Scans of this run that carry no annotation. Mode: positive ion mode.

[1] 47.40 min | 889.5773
MZ <- c(282.9602, 627.6757, 629.7175, 778.5898, 791.9913, 802.7556, 804.7295, 830.7686, 831.6051, 871.6353)
h <- c(11, 27, 100, 16, 14, 13, 15, 17, 22, 23)

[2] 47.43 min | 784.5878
MZ <- c(184.0632, 207.9594, 501.1465, 577.4965, 686.6317, 697.5906, 725.5741, 756.4288, 766.5598, 767.2657)
h <- c(100, 40, 16, 52, 40, 32, 63, 17, 42, 15)

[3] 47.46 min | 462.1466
MZ <- c(149.0447, 150.0419, 157.1414, 221.8007, 230.1315, 341.0169, 342.0174, 359.0287, 360.0286, 430.0902)
h <- c(21, 6, 7, 6, 6, 18, 50, 28, 100, 14)

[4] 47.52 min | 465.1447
MZ <- c(149.0448, 150.0443, 324.9793, 341.0105, 343.0142, 344.0159, 360.0279, 361.0264, 362.0263, 432.0862)
h <- c(14, 9, 14, 10, 23, 52, 21, 48, 100, 38)

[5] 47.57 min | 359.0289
MZ <- c(216.9851, 233.2760, 259.1878, 282.2068, 299.3544, 313.2024, 323.2793, 331.2425, 341.2049, 351.1961)
h <- c(17, 25, 20, 20, 20, 16, 25, 21, 100, 43)

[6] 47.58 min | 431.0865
MZ <- c(318.9449, 320.9150, 341.0314, 342.0403, 343.0312)
h <- c(4, 7, 16, 14, 100)

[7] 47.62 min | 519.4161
MZ <- c(285.2640, 305.0427, 335.3324, 459.5458, 473.4452, 501.3893, 502.4367, 503.0851, 504.1162, 510.4379)
h <- c(17, 19, 16, 33, 18, 100, 44, 20, 22, 26)

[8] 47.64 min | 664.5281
MZ <- c(183.9607, 185.0374, 345.1536, 381.3695, 465.4599, 608.5966, 621.5236, 646.6218, 647.5746, 648.4353)
h <- c(100, 12, 17, 9, 8, 14, 12, 14, 9, 10)

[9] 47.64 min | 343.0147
MZ <- c(250.2320, 267.7995, 327.0217, 328.0504, 343.0141)
h <- c(1, 1, 28, 4, 100)

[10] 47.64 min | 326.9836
MZ <- c(310.9623, 311.9599, 326.9846)
h <- c(1, 1, 100)

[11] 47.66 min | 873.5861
MZ <- c(120.9663, 184.0731, 222.0138, 283.0190, 324.9831, 325.9959, 340.9947, 342.0025, 591.5342, 674.5118)
h <- c(6, 45, 31, 100, 5, 6, 7, 7, 21, 5)

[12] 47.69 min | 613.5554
MZ <- c(189.1847, 225.2247, 281.2062, 297.3160, 311.3435, 353.4014, 371.3734, 373.3611, 557.3759, 596.4822)
h <- c(13, 35, 100, 33, 15, 21, 23, 48, 19, 31)

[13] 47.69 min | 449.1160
MZ <- c(149.0445, 151.0413, 324.9700, 343.0175, 344.0164, 345.0139, 361.0255, 362.0255, 363.0237, 433.0788)
h <- c(26, 28, 12, 11, 16, 56, 36, 24, 100, 10)

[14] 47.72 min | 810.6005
MZ <- c(184.0287, 207.9508, 482.4804, 603.6556, 669.5726, 723.5846, 751.6195, 767.6106, 792.7362, 810.6077)
h <- c(100, 20, 30, 25, 24, 14, 33, 30, 78, 56)

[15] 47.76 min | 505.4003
MZ <- c(234.2889, 423.1673, 424.3670, 427.4402, 435.4432, 487.4410, 488.7165, 489.9433, 496.4693, 497.4610)
h <- c(23, 18, 12, 18, 15, 100, 31, 16, 28, 35)

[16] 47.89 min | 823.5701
MZ <- c(184.0729, 185.0772, 195.0030, 341.0033, 725.5335)
h <- c(100, 10, 16, 6, 5)

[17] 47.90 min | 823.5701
MZ <- c(314.2503, 466.3514, 538.5569, 573.7657, 665.3584, 678.5367, 763.3826, 764.4695, 787.8745, 805.7980)
h <- c(21, 87, 58, 55, 28, 72, 27, 100, 40, 63)

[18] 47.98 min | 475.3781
MZ <- c(141.0457, 155.1604, 169.1980, 289.2253, 303.1785, 307.2888, 317.2670, 321.2009, 335.1990, 458.5039)
h <- c(99, 57, 61, 100, 80, 72, 59, 91, 74, 30)

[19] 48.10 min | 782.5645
MZ <- c(184.0219, 184.9338, 446.1818, 456.4919, 599.7375, 684.8022, 723.7141, 724.4833, 727.4299, 764.6769)
h <- c(100, 6, 4, 5, 16, 8, 16, 7, 8, 4)

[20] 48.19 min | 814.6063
MZ <- c(184.0917, 510.4695, 627.6081, 629.6524, 631.3514, 673.6162, 716.5698, 755.6147, 796.7612, 797.7811)
h <- c(100, 9, 11, 15, 9, 10, 55, 24, 77, 9)

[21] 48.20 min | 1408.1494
MZ <- c(703.6725, 704.6506, 705.6449, 718.6560, 886.7051, 887.6973, 888.7319)
h <- c(79, 100, 31, 4, 47, 79, 33)

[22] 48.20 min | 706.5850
MZ <- c(124.9997, 184.0730, 185.0766, 186.0774)
h <- c(7, 100, 33, 27)

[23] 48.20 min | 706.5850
MZ <- c(183.9947, 184.9743, 185.9612, 187.1042, 688.6316)
h <- c(100, 40, 32, 6, 20)

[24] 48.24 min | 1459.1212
MZ <- c(703.5599, 756.5547, 770.6305, 939.6366)
h <- c(45, 67, 7, 100)

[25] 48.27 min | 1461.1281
MZ <- c(703.6658, 704.6449, 705.6450, 756.6338, 757.6424, 758.6707, 770.7580, 939.7206, 940.6917, 941.6715)
h <- c(42, 45, 9, 66, 61, 19, 9, 67, 100, 26)

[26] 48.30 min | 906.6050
MZ <- c(306.8961, 322.0395, 629.4845, 646.4753, 703.4722, 847.7195, 848.5386, 850.4585, 888.2103, 906.6146)
h <- c(38, 30, 21, 35, 39, 61, 94, 27, 32, 100)

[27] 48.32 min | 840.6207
MZ <- c(184.0704, 535.5111, 577.5922, 612.6316, 653.7005, 655.7111, 657.6586, 781.6321, 822.7500, 823.6000)
h <- c(100, 11, 15, 10, 10, 37, 16, 55, 43, 21)

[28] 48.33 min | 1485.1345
MZ <- c(703.6211, 704.6426, 717.7186, 780.6679, 781.6204, 782.5953, 796.6810, 963.7565, 964.7534, 965.6538)
h <- c(59, 5, 4, 6, 9, 81, 10, 8, 15, 100)

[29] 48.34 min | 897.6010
MZ <- c(213.1229, 615.8040, 637.6962, 655.6421, 799.4657, 848.7678, 852.6202, 853.7384, 879.6877, 880.5238)
h <- c(6, 5, 100, 7, 6, 6, 6, 8, 15, 14)

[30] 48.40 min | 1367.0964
MZ <- c(664.5377, 678.6304, 703.5732, 717.6302, 847.5857)
h <- c(100, 10, 54, 6, 82)

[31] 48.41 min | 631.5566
MZ <- c(268.3137, 290.2608, 339.2884, 340.3351, 341.3745, 342.3944, 345.2696, 346.2607, 347.2601, 557.5641)
h <- c(18, 26, 28, 45, 36, 20, 47, 100, 58, 30)

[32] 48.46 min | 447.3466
MZ <- c(85.1033, 141.0705, 289.0826, 307.1733, 431.0304)
h <- c(7, 57, 100, 28, 9)

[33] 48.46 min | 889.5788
MZ <- c(428.3885, 524.4891, 536.4415, 590.5076, 629.6534, 660.7184, 746.8096, 805.6577, 830.6967, 871.6418)
h <- c(5, 8, 5, 7, 100, 5, 7, 7, 16, 50)

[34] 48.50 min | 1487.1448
MZ <- c(703.6476, 704.6577, 705.6336, 782.6384, 783.6283, 784.6180, 797.7180, 965.6797, 966.6903, 967.6787)
h <- c(37, 38, 8, 49, 72, 20, 7, 62, 100, 27)

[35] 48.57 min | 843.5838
MZ <- c(322.0377, 655.6791, 660.5403, 661.5698, 745.5631, 759.5452, 783.5658, 786.4579, 799.9298, 813.6617)
h <- c(44, 42, 90, 67, 62, 37, 51, 100, 45, 40)

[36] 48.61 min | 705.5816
MZ <- c(184.0730, 185.0766, 186.0774)
h <- c(100, 27, 11)

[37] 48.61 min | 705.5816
MZ <- c(184.0158, 184.9895, 186.0161, 687.6003)
h <- c(100, 34, 13, 19)

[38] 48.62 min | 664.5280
MZ <- c(184.0101, 621.5312)
h <- c(100, 4)

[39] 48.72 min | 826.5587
MZ <- c(183.9640, 527.2736, 642.4734, 672.5359, 713.5261, 754.6052, 766.8201, 767.6025, 796.5269, 808.5963)
h <- c(54, 60, 29, 26, 38, 32, 58, 82, 60, 100)

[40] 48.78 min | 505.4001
MZ <- c(185.2120, 203.1008, 267.2068, 280.9962, 283.0416, 335.3399, 393.0571, 417.0594, 445.3617, 487.3944)
h <- c(20, 14, 28, 38, 50, 43, 48, 42, 100, 48)

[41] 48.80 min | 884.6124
MZ <- c(184.0559, 560.2366, 602.5517, 624.5903, 627.5219, 783.8135, 824.6564, 825.7012, 846.7717, 866.7791)
h <- c(100, 15, 25, 18, 47, 10, 31, 11, 10, 52)

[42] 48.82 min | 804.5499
MZ <- c(184.1146, 621.6066, 745.5981)
h <- c(14, 16, 100)

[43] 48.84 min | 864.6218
MZ <- c(238.0427, 302.2076, 502.3141, 560.3551, 670.6815, 725.6790, 766.4901, 804.8763, 846.5559, 847.3962)
h <- c(59, 36, 52, 63, 52, 43, 65, 37, 100, 46)

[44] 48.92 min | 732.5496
MZ <- c(184.0037, 185.0892)
h <- c(100, 15)

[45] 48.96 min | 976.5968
MZ <- c(692.2883, 711.6604, 712.6318, 715.5934, 716.4684, 717.5531, 918.6788, 944.3055, 958.4896, 959.6588)
h <- c(14, 8, 24, 19, 100, 9, 8, 8, 31, 11)

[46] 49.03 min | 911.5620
MZ <- c(282.9960, 629.6347, 651.5862, 669.6659)
h <- c(43, 19, 100, 5)

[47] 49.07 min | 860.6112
MZ <- c(120.9661, 184.0730, 185.0766, 186.0774, 207.9978, 262.0506, 653.5521, 675.5295, 677.5457)
h <- c(9, 100, 18, 7, 47, 13, 8, 9, 6)

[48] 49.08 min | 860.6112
MZ <- c(184.0824, 208.0238, 653.6878, 675.6760, 693.7603, 762.7012, 772.5479, 773.6324, 801.5916, 842.3302)
h <- c(15, 14, 13, 100, 15, 42, 13, 66, 62, 29)

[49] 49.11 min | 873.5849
MZ <- c(184.0729, 185.0762, 269.2202, 283.0182, 284.0225, 873.5776)
h <- c(100, 11, 6, 53, 13, 21)

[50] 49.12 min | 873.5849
MZ <- c(282.9529, 283.9918, 589.5752, 590.6476, 591.6214, 613.5346, 631.6078, 688.5789, 786.5184, 855.6406)
h <- c(55, 10, 19, 35, 100, 80, 14, 16, 13, 15)

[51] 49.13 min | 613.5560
MZ <- c(171.0517, 203.1783, 269.1979, 271.2892, 287.1834, 291.3167, 309.2858, 327.2133, 381.3340, 557.4440)
h <- c(13, 26, 100, 20, 30, 11, 32, 17, 18, 48)

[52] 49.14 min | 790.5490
MZ <- c(184.0183, 605.6070, 649.5592, 650.5865, 653.6844, 692.4886, 731.5981, 747.6736, 772.6547)
h <- c(100, 31, 35, 4, 6, 30, 22, 6, 75)

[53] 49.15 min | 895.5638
MZ <- c(282.9898, 613.6083, 614.2493, 635.6035, 653.6235)
h <- c(39, 100, 4, 83, 13)

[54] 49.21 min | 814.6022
MZ <- c(184.0504, 473.7110, 546.3044, 554.5583, 564.4286, 716.4990, 734.6400, 754.6006, 771.1945, 796.7229)
h <- c(75, 16, 11, 12, 11, 92, 14, 12, 41, 100)

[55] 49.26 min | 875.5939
MZ <- c(120.9662, 184.0731, 185.0762, 222.0133, 223.0166, 287.2360, 479.8418, 487.2680, 676.5422, 690.4562)
h <- c(18, 100, 12, 98, 9, 8, 7, 7, 9, 16)

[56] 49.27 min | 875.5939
MZ <- c(184.0522, 487.2599, 615.5557, 690.6808, 692.1272, 774.5356, 788.5887, 816.4911, 833.6566, 857.6860)
h <- c(19, 20, 45, 70, 26, 20, 43, 32, 17, 100)

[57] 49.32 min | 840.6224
MZ <- c(184.0605, 654.6279, 655.5828, 657.5397, 742.6982, 780.7258, 781.6210, 822.6909, 823.6339, 831.7064)
h <- c(100, 21, 89, 8, 8, 14, 56, 93, 10, 7)

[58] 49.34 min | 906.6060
MZ <- c(429.0301, 598.9008, 626.3496, 641.6926, 846.6012, 847.7606, 848.5220, 887.8822, 888.6256, 889.3960)
h <- c(15, 13, 20, 11, 61, 100, 14, 16, 33, 19)

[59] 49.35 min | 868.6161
MZ <- c(491.4760, 549.7909, 611.5308, 685.6116, 767.6305, 792.4877, 796.6157, 808.8357, 809.6548, 850.3549)
h <- c(12, 14, 17, 100, 16, 13, 12, 12, 20, 35)

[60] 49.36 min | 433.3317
MZ <- c(275.2119, 280.0810, 289.3517, 293.1051, 307.2775, 335.2458, 377.2926, 397.2171, 415.3041, 417.4649)
h <- c(100, 82, 48, 26, 68, 20, 52, 17, 60, 66)

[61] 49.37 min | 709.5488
MZ <- c(184.0729, 185.0765, 186.0773)
h <- c(100, 36, 29)

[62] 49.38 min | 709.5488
MZ <- c(184.0248, 185.0906, 186.0107, 187.0262, 691.5522)
h <- c(100, 37, 36, 5, 4)

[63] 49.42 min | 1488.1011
MZ <- c(706.5695, 707.5771, 720.6268, 721.6872, 782.6233, 783.6028, 796.6503, 797.6486, 889.6144, 965.6458)
h <- c(78, 28, 10, 4, 100, 42, 14, 6, 5, 6)

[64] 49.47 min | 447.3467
MZ <- c(85.0572, 99.1109, 141.0639, 148.9766, 289.0876, 307.1350)
h <- c(9, 11, 55, 5, 100, 23)

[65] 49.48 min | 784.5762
MZ <- c(184.0103, 185.0173, 186.0430, 725.6013)
h <- c(100, 26, 7, 11)

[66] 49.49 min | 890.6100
MZ <- c(119.9796, 184.0730, 189.0789, 229.0738, 253.7852, 266.9885, 303.9452, 468.0990, 528.5718, 599.8582)
h <- c(8, 100, 7, 7, 7, 17, 7, 7, 7, 7)

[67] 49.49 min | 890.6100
MZ <- c(634.5598, 661.5861, 662.3965, 707.5118, 728.5134, 803.5662, 805.7639, 830.4329, 831.6353, 872.7039)
h <- c(31, 34, 59, 91, 73, 31, 100, 27, 77, 99)

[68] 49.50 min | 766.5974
MZ <- c(95.0856, 124.9997, 146.9817, 184.0730, 185.0767, 327.1552, 668.4589)
h <- c(5, 5, 23, 100, 6, 5, 14)

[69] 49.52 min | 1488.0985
MZ <- c(706.5944, 720.6383, 782.6205, 783.5849, 796.6632, 889.5742, 965.6702, 1429.2234)
h <- c(79, 11, 100, 6, 14, 5, 7, 5)

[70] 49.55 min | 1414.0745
MZ <- c(706.5767, 707.5975, 708.5765, 720.6042, 721.5895, 722.6678, 889.6859, 890.6506, 1354.0918)
h <- c(83, 100, 28, 15, 14, 5, 4, 8, 5)

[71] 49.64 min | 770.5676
MZ <- c(184.0365, 219.1443, 508.4706, 552.4207, 587.7257, 711.7832)
h <- c(100, 10, 4, 14, 4, 5)

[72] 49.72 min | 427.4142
MZ <- c(111.0876, 129.1663, 139.0907, 209.2560, 269.2141, 287.2783, 315.1707, 337.4160, 353.4172, 409.4429)
h <- c(24, 14, 10, 11, 100, 17, 11, 10, 17, 23)

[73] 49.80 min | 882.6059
MZ <- c(318.0959, 446.1938, 478.3537, 479.8622, 499.0903, 628.3950, 795.6182, 823.5822, 862.5481, 864.6605)
h <- c(26, 21, 26, 19, 22, 15, 100, 18, 25, 47)

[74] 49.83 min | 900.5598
MZ <- c(283.0695, 618.6091, 636.7330, 640.7292, 715.5424, 799.6592, 814.5109, 841.8427, 882.0980, 883.0305)
h <- c(68, 25, 9, 100, 34, 10, 11, 12, 13, 22)

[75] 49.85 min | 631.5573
MZ <- c(271.2836, 287.2374, 341.2781, 342.3299, 343.3029, 346.3718, 367.6810, 389.3281, 395.1817, 613.2906)
h <- c(8, 5, 41, 100, 53, 4, 4, 4, 5, 6)

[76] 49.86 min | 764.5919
MZ <- c(184.0730, 339.2888, 623.5021, 666.4597)
h <- c(100, 10, 18, 19)

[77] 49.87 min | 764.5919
MZ <- c(184.1161, 579.5825, 623.5622, 666.5133, 706.5974)
h <- c(8, 6, 100, 17, 89)

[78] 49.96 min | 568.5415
MZ <- c(240.1847, 297.2259, 428.1134, 471.9508, 513.4009, 527.3052, 536.3849, 540.4185, 550.5216, 552.3244)
h <- c(10, 16, 100, 21, 60, 43, 28, 17, 64, 22)

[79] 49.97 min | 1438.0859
MZ <- c(706.5943, 707.6029, 720.6223, 721.6119, 732.5908, 733.5752, 746.6401, 747.7104, 889.6748, 915.7094)
h <- c(97, 35, 13, 5, 100, 40, 16, 6, 6, 6)

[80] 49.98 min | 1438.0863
MZ <- c(706.5605, 720.6414, 732.5854, 746.6348, 889.5864, 915.6804, 1379.1868)
h <- c(92, 13, 100, 15, 5, 7, 6)

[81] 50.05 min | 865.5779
MZ <- c(184.0545, 535.4156, 570.2717, 602.4650, 766.4814, 774.6531, 796.5177, 807.1102, 847.6364, 848.6488)
h <- c(52, 51, 35, 33, 34, 40, 35, 64, 47, 100)

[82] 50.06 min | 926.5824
MZ <- c(283.0368, 345.1776, 574.7280, 603.6648, 665.8820, 666.6448, 732.5647, 855.6589, 908.4677, 909.5297)
h <- c(7, 7, 5, 9, 7, 48, 100, 6, 34, 5)

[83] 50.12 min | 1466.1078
MZ <- c(732.6130, 733.5828, 734.5769, 746.6088, 747.5988, 915.6331, 916.6429)
h <- c(87, 100, 21, 12, 16, 5, 7)

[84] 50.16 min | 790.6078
MZ <- c(184.0261, 605.6165, 610.5751, 649.6096, 691.6464, 692.5139, 708.7186, 730.6976, 731.5719, 772.7540)
h <- c(97, 81, 25, 100, 9, 62, 9, 20, 36, 28)

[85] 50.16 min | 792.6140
MZ <- c(146.9819, 184.0730, 185.0765, 587.5022, 609.4863)
h <- c(16, 100, 6, 5, 15)

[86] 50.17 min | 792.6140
MZ <- c(183.9891, 607.6708, 609.5344, 651.5741, 694.5797, 733.4928, 734.6108, 774.7332)
h <- c(21, 7, 19, 13, 6, 100, 5, 6)

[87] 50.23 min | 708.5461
MZ <- c(184.0732, 185.0768, 186.0775)
h <- c(100, 27, 12)

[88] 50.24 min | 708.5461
MZ <- c(184.0036, 184.9610, 186.0499)
h <- c(100, 29, 16)

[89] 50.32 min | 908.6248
MZ <- c(286.9742, 328.8917, 331.0444, 388.0623, 495.5956, 541.5997, 657.6840, 848.8617, 849.5732, 850.5997)
h <- c(80, 11, 8, 19, 10, 10, 9, 31, 87, 100)

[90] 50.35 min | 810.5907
MZ <- c(183.9765, 184.9492, 207.9774, 262.0843, 625.6752, 712.6786, 723.6418, 751.3971, 792.7552, 793.5563)
h <- c(100, 17, 23, 9, 13, 23, 28, 12, 23, 14)

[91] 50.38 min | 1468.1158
MZ <- c(732.6265, 733.6365, 734.6277, 735.5977, 736.6710, 746.6631, 747.6581, 748.6118, 749.5929, 918.7029)
h <- c(41, 98, 100, 64, 21, 6, 11, 14, 8, 7)

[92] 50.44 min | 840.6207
MZ <- c(516.3253, 572.4722, 617.7709, 655.6393, 657.5770, 699.6217, 721.7340, 760.7114, 781.5365, 822.7169)
h <- c(15, 15, 13, 13, 27, 36, 15, 26, 34, 100)

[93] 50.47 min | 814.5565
MZ <- c(183.9851, 571.4631, 631.5450, 716.5414, 754.5857, 755.6936, 771.5773, 795.7058, 796.7766, 814.5515)
h <- c(100, 11, 12, 57, 28, 29, 14, 18, 41, 83)

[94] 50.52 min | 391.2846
MZ <- c(265.2614, 278.0240)
h <- c(91, 100)

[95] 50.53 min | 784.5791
MZ <- c(184.0314, 185.0975, 186.0370, 464.8100, 501.2060, 503.2961, 725.6595, 780.9271)
h <- c(100, 15, 6, 7, 7, 15, 19, 5)

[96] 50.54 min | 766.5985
MZ <- c(184.0147, 625.6963, 668.6565, 707.4906)
h <- c(100, 10, 15, 15)

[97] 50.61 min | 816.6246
MZ <- c(183.9081, 505.2196, 551.2766, 616.5241, 644.6156, 718.5022, 729.7117, 757.5338, 770.7094, 798.6433)
h <- c(100, 7, 6, 7, 5, 12, 5, 11, 6, 12)

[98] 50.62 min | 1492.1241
MZ <- c(732.6665, 733.6399, 734.6295, 746.6994, 747.6478, 758.6195, 759.6353, 760.6584, 772.6328, 773.6449)
h <- c(94, 89, 15, 12, 13, 88, 100, 31, 11, 15)

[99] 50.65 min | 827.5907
MZ <- c(104.1070, 184.0729, 185.0766, 305.0072, 305.9804, 527.2572, 708.4235, 767.4963)
h <- c(4, 100, 10, 11, 16, 24, 5, 5)

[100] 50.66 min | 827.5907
MZ <- c(411.2003, 516.4791, 644.4868, 678.4026, 711.4141, 767.6847, 768.6826, 783.7830, 785.4852, 809.6340)
h <- c(16, 18, 20, 27, 40, 100, 55, 27, 42, 34)

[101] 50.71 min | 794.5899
MZ <- c(183.9723, 539.4484, 611.5675, 612.5139, 614.4698, 635.4699, 654.6705, 735.5356, 736.6211, 748.5466)
h <- c(65, 7, 100, 18, 4, 6, 5, 74, 4, 5)

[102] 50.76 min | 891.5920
MZ <- c(310.2345, 537.3751, 548.3975, 631.7927, 753.7937, 781.0061, 781.7505, 803.6127, 831.6279, 834.6991)
h <- c(40, 38, 45, 100, 52, 49, 32, 34, 94, 33)

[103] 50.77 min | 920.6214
MZ <- c(397.2593, 575.5443, 735.7539, 737.6799, 799.6149, 800.7175, 823.9036, 861.2280, 861.8440, 902.7568)
h <- c(17, 34, 17, 18, 20, 18, 20, 44, 20, 100)

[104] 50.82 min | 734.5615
MZ <- c(183.9954, 185.0231, 186.0491, 482.4201)
h <- c(100, 28, 11, 5)

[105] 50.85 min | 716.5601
MZ <- c(184.0265, 323.1942, 658.6926)
h <- c(100, 4, 8)

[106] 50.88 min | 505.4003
MZ <- c(130.2216, 163.3319, 266.2804)
h <- c(11, 94, 100)

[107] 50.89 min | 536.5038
MZ <- c(149.0447, 167.0555, 262.2524, 281.0508, 299.0612, 300.0609, 341.0136, 344.9768, 359.0271, 415.0362)
h <- c(52, 16, 37, 60, 100, 14, 10, 26, 16, 38)

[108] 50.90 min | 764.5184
MZ <- c(184.0253, 623.5552, 666.6224, 705.5338)
h <- c(41, 100, 16, 6)

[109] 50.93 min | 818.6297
MZ <- c(183.9528, 185.0186, 380.3024, 633.7344, 635.5675, 654.9496, 720.6910, 759.5713, 800.6285, 801.4357)
h <- c(66, 11, 7, 10, 12, 7, 18, 100, 31, 8)

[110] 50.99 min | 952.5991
MZ <- c(610.6769, 692.6230, 758.7050, 791.6666, 888.7308, 893.1165, 895.8831, 918.1737, 934.8181, 943.9756)
h <- c(20, 100, 19, 21, 19, 12, 21, 13, 61, 13)

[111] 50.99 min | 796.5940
MZ <- c(184.0686, 436.4012, 613.4885, 683.5388, 737.5964)
h <- c(47, 5, 41, 4, 100)

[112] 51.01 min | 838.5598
MZ <- c(184.1224, 283.2757, 653.6053, 655.7033, 666.5677, 668.6313, 740.8892, 779.7524, 806.6432, 820.7361)
h <- c(31, 20, 15, 14, 24, 15, 16, 40, 18, 100)

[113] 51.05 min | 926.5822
MZ <- c(282.9464, 665.8569, 666.6947, 667.7036, 746.7144, 758.7273, 775.3457, 852.9243, 868.9825, 908.8776)
h <- c(24, 45, 56, 26, 18, 22, 21, 20, 21, 100)

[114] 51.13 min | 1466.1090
MZ <- c(706.6669, 707.6140, 732.6327, 733.6425, 734.6144, 746.5952, 747.6245, 758.6545, 759.6357, 760.6433)
h <- c(15, 13, 90, 100, 21, 12, 16, 14, 20, 8)

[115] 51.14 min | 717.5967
MZ <- c(184.1445, 199.0724, 308.1196, 351.2519, 375.4459, 535.8982, 550.0074, 656.8247, 659.0369, 674.6243)
h <- c(100, 11, 7, 7, 15, 13, 5, 5, 14, 10)

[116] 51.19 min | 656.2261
MZ <- c(237.0010, 369.3192, 370.3784, 371.1929, 607.1577)
h <- c(14, 16, 7, 4, 100)

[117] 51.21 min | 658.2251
MZ <- c(239.1151, 273.3102, 291.2489, 293.3231, 339.2433, 370.8757, 373.1329, 375.3923, 565.8172, 609.2364)
h <- c(9, 13, 13, 10, 10, 14, 9, 21, 8, 100)

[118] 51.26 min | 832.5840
MZ <- c(184.0234, 660.5376, 773.6238)
h <- c(100, 5, 30)

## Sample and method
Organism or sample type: Homo sapiens
MS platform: LTQ Orbitrap Velos
Preparation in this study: MPLEx chloroform/methanol extraction of cell monolayers; lipid (organic) phase analysed by LC-MS/MS on an LTQ Orbitrap Velos, positive mode, C18 (HSST3) column.
Material: cultured lung cells, lipid extract
Strain: Calu-3
Time: 7 h
Method: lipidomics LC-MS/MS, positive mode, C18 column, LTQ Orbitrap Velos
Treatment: mock infection
Extract: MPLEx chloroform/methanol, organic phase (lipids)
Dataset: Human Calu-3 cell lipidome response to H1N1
